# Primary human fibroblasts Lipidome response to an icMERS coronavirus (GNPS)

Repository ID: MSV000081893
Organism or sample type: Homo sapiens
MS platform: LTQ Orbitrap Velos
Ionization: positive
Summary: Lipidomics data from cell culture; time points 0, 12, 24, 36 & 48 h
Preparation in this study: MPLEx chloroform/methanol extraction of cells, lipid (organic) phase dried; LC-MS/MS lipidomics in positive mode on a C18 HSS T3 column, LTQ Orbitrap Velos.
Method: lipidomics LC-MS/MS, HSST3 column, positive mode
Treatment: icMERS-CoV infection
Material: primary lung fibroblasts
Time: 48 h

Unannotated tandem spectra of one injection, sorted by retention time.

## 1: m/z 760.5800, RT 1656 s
- vs (50-100%): 184.0083
- s (20-50%): 505.2118
- m (5-20%): 281.0368 / 742.7122 / 575.6600 / 283.0283 / 504.2479 / 431.2004 / 743.6400 / 503.1574 / 282.0329 / 675.4235 / 429.1684
- w (0-5%): 184.8446 / 430.1366 / 662.8278 / 417.1577 / 355.1455

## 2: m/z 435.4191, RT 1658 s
- vs (50-100%): 417.4368
- m (5-20%): 151.1260 / 109.1109 / 322.9514 / 399.4057 / 193.2073 / 123.1203 / 233.2332 / 418.1932 / 378.4627 / 165.1518
- w (0-5%): 191.1810 / 379.3647 / 375.3793 / 275.2902 / 389.4771 / 325.0111 / 321.0134

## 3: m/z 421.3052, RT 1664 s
- vs (50-100%): 403.3519
- m (5-20%): 361.3548 / 385.3354 / 376.3188 / 375.3177 / 154.9637 / 389.3535 / 293.2506 / 404.2849 / 363.3904 / 365.3316 / 175.1382
- w (0-5%): 347.3536 / 351.3231 / 123.1320 / 267.2156 / 333.3477 / 364.3975

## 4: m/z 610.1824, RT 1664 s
- vs (50-100%): 355.0690
- s (20-50%): 285.0088 / 221.0837 / 299.0608
- m (5-20%): 149.0444 / 239.0942 / 281.0503 / 400.9834 / 415.0352 / 418.9940 / 344.9755
- w (0-5%): 167.0550 / 266.9978 / 225.0422 / 489.0540 / 373.0788 / 268.9782 / 359.0288

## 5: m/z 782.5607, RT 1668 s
- vs (50-100%): 765.6339
- s (20-50%): 311.3381
- m (5-20%): 723.5996
- w (0-5%): 184.1061 / 764.4867 / 599.6515 / 724.9946 / 747.5974 / 766.5271 / 721.7417 / 571.6162

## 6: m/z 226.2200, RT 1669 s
- vs (50-100%): 208.1790 / 209.1399
- s (20-50%): 173.1375 / 191.1503
- m (5-20%): 167.1554 / 166.1423
- w (0-5%): 150.0877 / 191.8398 / 149.0686 / 198.2254 / 190.2055 / 107.0948 / 180.2284

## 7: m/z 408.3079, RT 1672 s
- vs (50-100%): 390.3632 / 221.1035 / 362.3036 / 266.1100
- s (20-50%): 250.1344 / 389.3996 / 391.3598 / 249.1416 / 222.2050
- m (5-20%): 294.2213 / 363.3724 / 273.3141 / 220.2511 / 372.3981 / 135.9728 / 376.4010 / 123.0946 / 305.2733

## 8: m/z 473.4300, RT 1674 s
- vs (50-100%): 455.3843
- s (20-50%): 456.4189 / 417.2694 / 473.4324 / 362.2747
- m (5-20%): 399.1903 / 367.2959 / 445.6562 / 415.3156 / 237.2022 / 347.2166 / 351.3207 / 342.2784 / 311.2893 / 437.8850 / 413.2513 / 464.9632 / 389.3170

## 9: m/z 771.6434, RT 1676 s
- vs (50-100%): 754.5913 / 673.6589 / 753.6787 / 711.7180 / 712.6445
- s (20-50%): 727.6245 / 713.6371 / 683.5068 / 487.3940 / 765.5660 / 736.6387 / 753.0302 / 637.1517 / 652.7708 / 726.4147
- m (5-20%): 521.4591 / 645.5356 / 686.5912

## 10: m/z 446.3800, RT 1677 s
- vs (50-100%): 430.1530
- s (20-50%): 428.4091 / 429.2667 / 373.0933
- m (5-20%): 411.2686 / 427.5196 / 386.4275 / 320.1634 / 301.3487 / 297.3256 / 388.4634 / 317.2877 / 418.4762
- w (0-5%): 190.0582 / 226.2567 / 370.4253 / 400.4217 / 342.1467

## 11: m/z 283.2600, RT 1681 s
- vs (50-100%): 265.2610
- s (20-50%): 247.2416 / 248.2528
- m (5-20%): 177.1107 / 227.2524 / 170.2098 / 125.1434 / 165.1620 / 223.2479 / 241.2715
- w (0-5%): 199.1964 / 185.2218 / 151.0625 / 242.3001 / 153.2005 / 127.1520 / 209.0545 / 249.1022

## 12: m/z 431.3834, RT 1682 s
- vs (50-100%): 98.9841
- s (20-50%): 208.9525 / 312.2970
- m (5-20%): 361.0252 / 210.9498 / 311.2939 / 343.0152
- w (0-5%): 413.0771 / 149.0450 / 109.1014 / 123.1164 / 123.0804 / 320.9184 / 360.0310 / 95.0855 / 284.2905 / 137.0966 / 151.1480

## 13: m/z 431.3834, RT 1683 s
- vs (50-100%): 244.1649 / 320.9252 / 228.1657
- s (20-50%): 413.3721 / 318.9547
- m (5-20%): 173.1157 / 312.3719 / 209.1185 / 343.1366 / 163.1493 / 227.1777 / 198.1763 / 181.2127 / 226.2811 / 311.2758 / 210.8990 / 191.0693 / 175.1330

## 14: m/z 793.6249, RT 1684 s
- vs (50-100%): 608.6675 / 775.7443 / 606.6628 / 607.6267
- s (20-50%): 776.6968 / 761.8309 / 733.6132 / 734.5856
- m (5-20%): 757.5222 / 772.4080 / 735.7645 / 184.1844 / 746.3076 / 709.3092 / 706.7084 / 673.5936 / 699.6438 / 661.6223

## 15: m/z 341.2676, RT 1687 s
- vs (50-100%): 324.3164
- s (20-50%): 230.1717
- m (5-20%): 116.9446 / 282.3548 / 268.2192 / 306.3434 / 325.2538 / 229.1259 / 300.2515 / 286.2993 / 296.2247 / 307.3061 / 117.9976 / 295.2887
- w (0-5%): 310.2981 / 299.3560 / 124.0893 / 99.0983

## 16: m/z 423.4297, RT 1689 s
- vs (50-100%): 140.0992 / 405.4013
- m (5-20%): 367.2392 / 349.3505 / 377.3974 / 387.3843 / 406.3927
- w (0-5%): 350.3764 / 311.2191 / 365.4217 / 301.3544 / 323.3275 / 279.3264 / 271.2531 / 395.3726 / 348.4021 / 293.2357 / 321.2525

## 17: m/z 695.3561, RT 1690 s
- vs (50-100%): 677.5327 / 639.4116 / 593.4255 / 678.5398
- s (20-50%): 311.2779 / 676.6304
- m (5-20%): 312.2718 / 637.5389 / 597.6198 / 635.5424 / 537.4510 / 607.4993 / 608.6193 / 580.6907 / 660.6204 / 621.6017 / 636.6085 / 583.4708

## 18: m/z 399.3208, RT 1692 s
- vs (50-100%): 299.2029 / 255.1898
- s (20-50%): 381.3853 / 382.3419
- m (5-20%): 343.2171 / 273.1812 / 199.0878 / 371.3103 / 129.0404 / 339.1444 / 183.1841
- w (0-5%): 297.3003 / 311.3365 / 287.2383 / 363.3870 / 355.3767 / 357.4049 / 315.1808

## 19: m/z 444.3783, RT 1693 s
- vs (50-100%): 426.4127 / 427.3873 / 388.3138 / 311.3824
- s (20-50%): 359.0697 / 223.1599
- m (5-20%): 325.3091 / 386.3542 / 257.2573 / 318.2103 / 342.2643 / 195.0898 / 178.1379 / 285.2741 / 381.1592 / 366.3635 / 274.2545 / 224.1486

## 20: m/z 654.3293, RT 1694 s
- vs (50-100%): 637.4395
- s (20-50%): 596.4402 / 598.3410
- m (5-20%): 636.5642 / 582.5020
- w (0-5%): 622.6703 / 597.4012 / 594.5427 / 297.3556 / 541.9155 / 547.7842 / 227.1968 / 311.2949 / 609.5702 / 556.4371 / 638.3351 / 542.5841 / 619.4932

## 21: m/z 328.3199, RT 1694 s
- vs (50-100%): 310.3096 / 328.3237
- s (20-50%): 311.2935 / 215.0696
- m (5-20%): 216.0729 / 282.3146 / 156.1742 / 212.2366 / 137.0229 / 300.3251 / 97.1011 / 267.2674
- w (0-5%): 105.0331 / 95.0854 / 111.1166 / 109.1010 / 240.2317 / 198.1846

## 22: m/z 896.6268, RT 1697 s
- vs (50-100%): 227.1587 / 199.1124
- s (20-50%): 879.7015
- m (5-20%): 255.1339 / 711.7426 / 809.6113 / 878.7374 / 459.3540 / 487.4360
- w (0-5%): 331.3007 / 837.5199 / 359.3359 / 811.5767 / 531.4781 / 689.5911 / 881.1219 / 846.9620 / 503.3916

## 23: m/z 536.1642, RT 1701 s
- vs (50-100%): 299.0608 / 281.0503 / 149.0444
- s (20-50%): 415.0352 / 344.9753
- m (5-20%): 359.0273 / 167.0549 / 223.0628 / 221.0836 / 341.0168 / 239.0942
- w (0-5%): 326.9641 / 147.0652 / 225.0422 / 503.1071 / 507.4558 / 355.0687 / 297.0820

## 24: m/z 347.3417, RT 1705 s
- vs (50-100%): 329.2767
- s (20-50%): 263.2634
- m (5-20%): 249.1786 / 291.2192 / 330.1971 / 235.1734 / 202.2225 / 123.1287 / 203.1102 / 289.2817 / 165.1129 / 137.1053 / 277.2401 / 193.1701 / 259.3037 / 245.2253 / 287.0052 / 201.2019

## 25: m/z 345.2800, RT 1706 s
- vs (50-100%): 201.1204
- m (5-20%): 327.3004 / 219.0858
- w (0-5%): 201.9265 / 328.2452 / 173.1598 / 149.1030 / 289.3304 / 243.2480 / 177.2135 / 271.2971 / 203.1439 / 287.3507 / 309.3682 / 191.2412 / 135.0905 / 187.1628 / 261.2751

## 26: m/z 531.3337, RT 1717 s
- vs (50-100%): 475.2595
- m (5-20%): 309.1603 / 446.3587 / 441.2540 / 419.1959 / 377.2996 / 443.2306
- w (0-5%): 401.1874 / 418.2922 / 264.9154 / 419.2970 / 457.2507 / 109.1013 / 345.1267 / 119.0853 / 191.1415 / 123.1164 / 204.1022

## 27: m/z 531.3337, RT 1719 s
- vs (50-100%): 475.3264
- s (20-50%): 513.3090
- m (5-20%): 446.4253 / 471.4673 / 441.4062 / 514.4713
- w (0-5%): 473.3762 / 377.3576 / 419.4881 / 476.3190 / 401.2990 / 418.4019 / 499.3806 / 457.3431 / 485.4477 / 497.4492 / 496.4557 / 495.4436

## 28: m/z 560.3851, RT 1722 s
- vs (50-100%): 543.5025 / 542.5260 / 473.3917
- s (20-50%): 541.5495 / 551.4263 / 502.4598 / 516.5067
- m (5-20%): 448.4859 / 500.5415 / 497.3674 / 501.4399 / 552.1526 / 486.5635 / 528.7219 / 417.2660 / 524.5338 / 525.4813 / 475.4085

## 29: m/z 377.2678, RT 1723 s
- vs (50-100%): 247.0423 / 261.0732
- s (20-50%): 113.0733 / 99.0191 / 359.3149
- m (5-20%): 149.0042 / 71.0745 / 345.3880 / 279.2295 / 250.2190 / 265.1959 / 251.2283
- w (0-5%): 236.2771 / 321.3030 / 341.4167 / 331.3528 / 319.3515 / 293.0690

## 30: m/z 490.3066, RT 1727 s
- vs (50-100%): 472.3359 / 473.3432
- m (5-20%): 434.2343 / 471.4403 / 455.4089 / 351.4045 / 378.3563 / 430.3876 / 458.4530 / 371.1318 / 433.4039 / 432.4431 / 402.2410 / 416.4603
- w (0-5%): 295.2729 / 454.4004 / 427.3860 / 447.3886

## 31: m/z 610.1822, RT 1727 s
- vs (50-100%): 355.0691
- s (20-50%): 285.0089 / 221.0838 / 299.0609
- m (5-20%): 149.0445 / 239.0944 / 307.1881 / 281.0504 / 400.9837 / 526.3627 / 306.1805 / 415.0355 / 418.9942 / 592.4094
- w (0-5%): 344.9759 / 167.0549 / 266.9982 / 508.3517

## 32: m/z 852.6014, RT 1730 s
- vs (50-100%): 227.1978 / 199.1523
- s (20-50%): 835.7450
- m (5-20%): 765.6125 / 834.8080 / 487.4348
- w (0-5%): 852.6049 / 459.3602 / 359.3083 / 243.1317 / 653.5191 / 331.2038 / 503.3924 / 681.5812 / 381.3593 / 792.6672 / 287.1217 / 255.2970

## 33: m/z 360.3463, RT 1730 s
- vs (50-100%): 191.1063
- s (20-50%): 342.2781 / 192.1096
- m (5-20%): 268.2992 / 204.1371 / 304.0807 / 316.2628
- w (0-5%): 123.1162 / 163.0755 / 297.3345 / 115.0752 / 116.0530 / 91.0542 / 109.1009 / 163.1109 / 189.1283 / 283.1208 / 285.0737

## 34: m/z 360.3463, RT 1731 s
- vs (50-100%): 305.1072 / 115.0541
- s (20-50%): 342.3558 / 343.3343
- m (5-20%): 307.1497 / 85.0973 / 97.1186 / 319.2237 / 99.1267 / 191.1735 / 316.3255 / 325.2385
- w (0-5%): 111.0630 / 263.0724 / 306.0783 / 139.1786 / 303.0810 / 109.1089

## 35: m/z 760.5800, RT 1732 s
- vs (50-100%): 184.0188
- m (5-20%): 505.2258 / 281.0284 / 575.5735 / 431.1703 / 743.5521 / 742.6487 / 283.0084 / 504.1842 / 503.1323 / 429.1557 / 282.0971
- w (0-5%): 430.1853 / 341.0433 / 547.3721 / 184.8774 / 357.1469 / 342.1288

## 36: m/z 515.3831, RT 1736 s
- vs (50-100%): 459.3084 / 497.3921
- s (20-50%): 498.4120
- m (5-20%): 473.3872 / 455.3364 / 479.4787 / 403.4066 / 457.5506 / 223.1443 / 311.2968 / 285.2994 / 427.3439 / 375.3254 / 340.9282 / 506.8779 / 469.3867
- w (0-5%): 415.3683 / 485.3919

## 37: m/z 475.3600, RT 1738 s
- vs (50-100%): 419.2242
- s (20-50%): 418.2209 / 363.1611
- m (5-20%): 362.1586 / 475.3637
- w (0-5%): 195.1374 / 196.1409 / 417.2151 / 363.2460 / 417.3694 / 307.0982 / 361.1560 / 365.1765 / 306.0956 / 457.4082 / 123.1167 / 109.1014 / 364.1745

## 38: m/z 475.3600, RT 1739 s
- vs (50-100%): 458.3853 / 419.2748
- s (20-50%): 418.3117
- m (5-20%): 457.5391 / 417.3223
- w (0-5%): 459.1057 / 419.9271 / 332.2376 / 363.3000 / 331.2901 / 456.5469

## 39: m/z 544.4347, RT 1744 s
- vs (50-100%): 526.2263 / 527.4609
- s (20-50%): 509.3085 / 486.4958 / 355.3522 / 431.3702 / 430.4739 / 512.4907 / 383.3936 / 459.3360 / 485.3990
- m (5-20%): 484.4593 / 309.3361 / 390.4823 / 497.3044 / 432.4315 / 327.3186 / 481.3789

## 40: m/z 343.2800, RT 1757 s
- vs (50-100%): 325.3286
- s (20-50%): 283.3182
- m (5-20%): 301.3285 / 149.0591 / 299.3109 / 324.3273 / 255.1202 / 300.3258 / 282.3152 / 285.2959
- w (0-5%): 287.2016 / 217.1219 / 325.2505 / 95.0854 / 123.1166 / 217.1602 / 243.1001 / 97.1011

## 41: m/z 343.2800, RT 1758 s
- vs (50-100%): 325.3583 / 231.1613
- s (20-50%): 119.0991
- m (5-20%): 326.2566 / 287.3251 / 283.2995 / 240.3019 / 324.3702 / 243.1556 / 101.1394 / 259.2259 / 255.1001 / 307.3786 / 301.3718 / 297.3355
- w (0-5%): 217.1497 / 149.1007 / 137.0689

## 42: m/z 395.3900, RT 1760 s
- vs (50-100%): 377.3934 / 151.1918 / 359.4110 / 109.1224 / 193.1699 / 165.1658 / 123.1295
- s (20-50%): 137.1260 / 125.0949 / 111.1190 / 233.2924 / 95.1052 / 191.1883 / 179.2070 / 97.0919 / 235.2401
- m (5-20%): 207.2448 / 139.1184

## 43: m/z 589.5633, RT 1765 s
- vs (50-100%): 571.4935 / 306.2892 / 502.4969
- s (20-50%): 311.3333 / 572.5681 / 531.5100 / 529.3872
- m (5-20%): 533.3187 / 553.4664 / 501.5255 / 557.5670 / 477.5263 / 513.4973 / 545.4923 / 543.5636 / 515.2466 / 530.4448 / 323.0949

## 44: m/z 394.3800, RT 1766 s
- vs (50-100%): 376.4006 / 377.3941
- m (5-20%): 358.4344 / 336.3448 / 152.1591 / 366.4029
- w (0-5%): 378.2272 / 109.1070 / 348.3865 / 151.1768 / 155.0801 / 154.1588 / 337.3235 / 165.2029 / 322.3709 / 292.2768 / 284.1820 / 310.3839

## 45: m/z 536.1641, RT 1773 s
- vs (50-100%): 299.0608 / 149.0445 / 281.0503
- s (20-50%): 344.9754
- m (5-20%): 167.0550 / 359.0274 / 415.0351 / 221.0837 / 225.0423 / 223.0627 / 326.9647 / 341.0166 / 239.0943
- w (0-5%): 147.0652 / 363.3354 / 355.0688 / 283.0298 / 324.9848

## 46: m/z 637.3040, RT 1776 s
- vs (50-100%): 581.2410 / 637.3029
- s (20-50%): 525.1790
- m (5-20%): 393.0849 / 337.0224
- w (0-5%): 469.1167 / 449.1469 / 147.1166 / 184.0721 / 295.1093

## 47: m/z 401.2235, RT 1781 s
- vs (50-100%): 345.1691
- s (20-50%): 311.3082 / 383.3660
- m (5-20%): 382.3860 / 312.2711 / 384.2701
- w (0-5%): 346.1799 / 365.3413 / 355.3232 / 341.3414 / 300.2801 / 275.2359 / 343.3426 / 289.2560 / 229.2213 / 301.2377 / 261.3028 / 331.3211

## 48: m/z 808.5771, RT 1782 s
- vs (50-100%): 227.1999 / 199.1686
- s (20-50%): 184.0728
- m (5-20%): 255.2307 / 171.1375
- w (0-5%): 111.0440 / 146.9812 / 99.0437 / 124.9995 / 95.0853 / 155.0702

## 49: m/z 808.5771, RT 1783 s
- vs (50-100%): 227.1722 / 199.1075
- s (20-50%): 791.6454 / 749.6780
- m (5-20%): 255.2598 / 184.0138 / 790.8391 / 623.5782 / 625.6753
- w (0-5%): 721.5911 / 487.4669 / 459.4001 / 748.7107 / 531.3462 / 710.5657 / 381.3465 / 171.1481 / 199.9265

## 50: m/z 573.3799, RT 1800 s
- vs (50-100%): 555.5020 / 202.0986 / 203.0914 / 556.4218
- s (20-50%): 461.4545 / 513.4202 / 515.5467 / 204.0989 / 554.5364 / 220.1020 / 564.2731 / 221.2397
- m (5-20%): 527.4071 / 475.4983 / 485.3344 / 222.1241 / 499.4940 / 537.4279

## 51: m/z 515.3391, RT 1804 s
- vs (50-100%): 459.3616
- s (20-50%): 441.3712
- m (5-20%): 497.4185
- w (0-5%): 498.4023 / 460.5310 / 496.5826 / 384.4122 / 457.5177

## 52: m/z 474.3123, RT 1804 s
- vs (50-100%): 325.3091 / 362.1868
- s (20-50%): 195.1375 / 418.2533
- m (5-20%): 418.2099 / 306.1241
- w (0-5%): 474.3167 / 417.2186 / 361.1560 / 109.1010 / 151.1477 / 95.0855 / 149.1323 / 123.1164 / 139.0746 / 331.1883

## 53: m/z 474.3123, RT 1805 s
- vs (50-100%): 418.3042 / 457.4012
- s (20-50%): 325.3514
- m (5-20%): 362.2663 / 456.5239 / 417.3782 / 418.9262
- w (0-5%): 331.2381 / 458.3210 / 439.4309 / 326.2303

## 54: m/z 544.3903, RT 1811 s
- vs (50-100%): 526.2903 / 527.3834
- s (20-50%): 509.4718 / 457.3336 / 488.4372 / 486.4340
- m (5-20%): 383.3945 / 355.3717 / 459.5607 / 481.2732 / 484.4013 / 512.4490 / 456.3264 / 431.4232 / 354.1146 / 497.3706 / 467.2542 / 502.4481

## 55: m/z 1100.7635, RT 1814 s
- vs (50-100%): 227.1331
- s (20-50%): 1083.8049
- m (5-20%): 359.3071 / 271.2357 / 487.3480
- w (0-5%): 857.6667 / 1082.8544 / 255.2307 / 601.4868 / 531.4537 / 557.4326 / 901.7954 / 619.3760 / 1016.2236 / 421.4036 / 597.5026 / 1056.5369 / 425.3069

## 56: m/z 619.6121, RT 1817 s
- vs (50-100%): 310.3172
- s (20-50%): 601.5962
- m (5-20%): 184.0547 / 602.4800 / 561.4915 / 475.4516 / 559.5131 / 507.5225 / 311.1869
- w (0-5%): 419.3716 / 293.3422 / 573.4989 / 489.4541 / 575.5129 / 545.4805 / 587.5864 / 521.7917 / 499.1299

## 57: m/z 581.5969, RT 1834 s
- vs (50-100%): 298.3100
- s (20-50%): 525.1799 / 227.2001 / 393.0850 / 284.2944
- m (5-20%): 337.0228 / 469.1176 / 171.1378 / 285.2947 / 283.2620
- w (0-5%): 199.1676 / 95.0857 / 239.0450 / 195.0987 / 109.1007 / 295.1136 / 324.3596 / 106.8938

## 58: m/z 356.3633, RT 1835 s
- vs (50-100%): 338.3407 / 295.2987
- m (5-20%): 310.3458 / 286.0088 / 100.0755 / 282.3143 / 296.3303 / 310.3105 / 285.0095
- w (0-5%): 95.0852 / 97.1011 / 268.3002 / 109.1011 / 287.0036 / 285.2920 / 326.3393 / 309.3132 / 268.0016

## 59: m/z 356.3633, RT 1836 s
- vs (50-100%): 338.3212
- s (20-50%): 295.2863
- m (5-20%): 339.1827 / 310.2973
- w (0-5%): 311.3100 / 267.1126 / 296.2137 / 268.0621 / 340.0851 / 320.3601 / 326.3324 / 327.3605 / 297.2235 / 309.3778 / 328.2544 / 321.2091 / 244.2550 / 300.2097

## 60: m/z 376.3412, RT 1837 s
- vs (50-100%): 359.3514 / 358.3656
- s (20-50%): 341.1514
- m (5-20%): 313.1339 / 331.2650 / 157.0389 / 348.3999 / 250.2339 / 316.2534 / 333.2954 / 299.1426 / 151.1197
- w (0-5%): 302.3394 / 318.2071 / 267.0828 / 312.3208 / 303.3244 / 109.1074

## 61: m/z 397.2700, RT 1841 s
- vs (50-100%): 379.3430 / 378.4209 / 354.4204
- s (20-50%): 368.4236 / 360.4124 / 369.3684 / 109.0560 / 355.3983 / 341.2422 / 151.1194 / 323.2256 / 194.2230 / 152.1533 / 361.3774 / 137.0840 / 193.2271 / 123.0944 / 337.3064

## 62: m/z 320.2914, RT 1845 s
- vs (50-100%): 302.3253 / 303.2165
- m (5-20%): 285.2881 / 274.2557 / 151.1167 / 249.2873 / 278.2663 / 135.1539 / 303.8455 / 292.3074 / 250.2541 / 181.1282 / 157.1408 / 248.2334 / 98.1311 / 114.9740 / 207.2436 / 257.2856

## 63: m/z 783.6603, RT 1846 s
- vs (50-100%): 184.0728
- s (20-50%): 146.9814 / 600.5029
- m (5-20%): 578.5208 / 185.0765 / 724.4981
- w (0-5%): 207.9965 / 599.5007 / 147.9846 / 125.0002 / 473.4210 / 438.2263 / 214.2746 / 96.0219 / 611.2066 / 332.0505 / 323.2244 / 112.0001

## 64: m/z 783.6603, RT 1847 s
- vs (50-100%): 724.6172
- s (20-50%): 723.8638 / 765.6136 / 725.5605
- m (5-20%): 600.5962 / 184.0998 / 766.7478 / 685.6482 / 747.6168 / 499.1700
- w (0-5%): 689.5619 / 748.5652 / 723.0228 / 599.7656 / 686.7910 / 709.5338 / 653.6815 / 691.5449

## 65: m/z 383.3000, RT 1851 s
- vs (50-100%): 383.3026
- w (0-5%): 355.3749 / 354.3726 / 323.2250 / 341.3613

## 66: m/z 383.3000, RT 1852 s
- vs (50-100%): 354.4197 / 355.4015
- s (20-50%): 323.2153 / 365.2596
- m (5-20%): 324.2151 / 325.1836 / 353.2869 / 340.4005 / 321.2407
- w (0-5%): 327.2166 / 364.3494 / 281.1653 / 366.3116 / 295.1062 / 183.2259 / 373.7087 / 271.2079 / 243.2127

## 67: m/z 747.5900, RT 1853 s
- vs (50-100%): 747.5903
- m (5-20%): 184.0729 / 481.3300 / 463.2188
- w (0-5%): 407.2932 / 185.0767 / 465.2344 / 480.3329 / 124.9373 / 463.3185 / 157.0663 / 142.9475 / 441.3369 / 124.9994 / 406.2977 / 363.2880

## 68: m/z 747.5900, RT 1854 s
- vs (50-100%): 407.3468
- s (20-50%): 481.4036 / 463.3318 / 729.5928 / 184.0467 / 629.7462
- m (5-20%): 649.7035 / 406.3733 / 408.4330 / 730.4567 / 606.7408

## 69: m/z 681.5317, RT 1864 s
- vs (50-100%): 323.1993 / 397.2469
- m (5-20%): 663.5620 / 323.8641
- w (0-5%): 651.5861 / 341.2109 / 379.3768 / 415.2407 / 664.5128 / 398.1709 / 625.6238 / 621.3470 / 583.6151 / 623.4682 / 561.5890 / 367.3015

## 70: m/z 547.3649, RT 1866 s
- vs (50-100%): 529.4947
- s (20-50%): 530.3907 / 528.5837
- m (5-20%): 487.4360 / 489.4656 / 515.4730 / 428.3512 / 511.5140 / 514.5211 / 459.2440 / 397.3685 / 400.2900 / 501.5397 / 491.4639 / 473.3531 / 399.3001 / 488.4575
- w (0-5%): 427.4044

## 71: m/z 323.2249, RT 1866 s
- vs (50-100%): 323.2250
- w (0-5%): 95.0854 / 123.1166 / 109.1011 / 137.1322 / 111.1167 / 97.1011 / 305.2821 / 304.2996 / 168.1744

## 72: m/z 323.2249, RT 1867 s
- vs (50-100%): 305.2597
- m (5-20%): 306.1523 / 263.1707 / 304.3443 / 168.1966 / 123.0761 / 182.2151 / 239.1376 / 265.2400 / 151.1684 / 197.2049 / 277.3402 / 95.0761 / 109.1320 / 225.1855 / 249.2712 / 221.2068 / 193.2228

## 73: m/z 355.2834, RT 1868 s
- vs (50-100%): 243.1805 / 337.3262 / 299.2035
- s (20-50%): 130.9803 / 233.1693
- m (5-20%): 112.9744 / 295.2928 / 336.4067 / 313.3660 / 312.3397 / 267.0953 / 310.3421 / 309.1685 / 338.4169 / 281.2622 / 242.3015 / 327.2838
- w (0-5%): 319.2907

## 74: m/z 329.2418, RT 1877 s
- vs (50-100%): 311.2274 / 253.0082
- s (20-50%): 312.3523 / 255.1700 / 273.3073 / 251.0630
- m (5-20%): 269.2833 / 283.3054 / 175.1221 / 259.2588 / 231.2189 / 189.2337 / 285.3125 / 161.1903 / 241.2948 / 197.1844 / 149.0714 / 243.3011
